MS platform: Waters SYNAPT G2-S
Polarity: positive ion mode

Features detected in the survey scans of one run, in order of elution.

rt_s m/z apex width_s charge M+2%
161 140.062 1.2e2 8 - -
162 136.915 3.1e2 6 - -
162 223.904 1.5e2 24 - -
162 176.980 1.5e2 7 - -
163 171.145 2.0e2 9 - -
163 281.100 1.0e2 18 - -
163 109.962 8.4e1 10 - -
163 197.124 2.0e2 4 - -
163 204.111 1.6e2 5 - -
163 190.928 1.2e2 9 - -
163 179.100 9.2e1 9 - -
163 172.130 8.6e1 8 - -
165 95.966 3.8e2 5 - -
165 135.074 1.9e2 12 - -
165 284.294 1.9e2 9 - -
165 138.966 1.7e2 7 - -
165 130.001 1.6e2 13 - -
165 192.141 1.4e2 12 - -
166 172.970 1.4e2 10 - -
166 258.895 1.0e2 10 - -
167 122.054 1.7e2 9 - -
167 94.958 1.1e2 18 - -
168 131.923 2.8e2 9 - -
168 161.006 2.7e2 10 - -
168 161.091 1.6e2 8 - -
168 116.021 1.4e2 12 - -
168 384.268 1.2e2 9 - -
168 328.878 6.0e1 7 - -
168 214.913 2.6e2 4 - -
168 184.988 2.1e2 12 - -
168 187.122 2.1e2 4 - -
170 201.883 1.0e2 9 - -
170 182.022 5.2e1 5 - -
170 100.925 2.1e2 4 - -
170 184.879 2.0e2 5 - -
170 200.139 2.0e2 3 - -
170 179.912 1.6e2 5 - -
170 302.079 9.1e1 5 - -
170 171.143 2.7e2 12 - -
170 192.942 2.2e2 6 - -
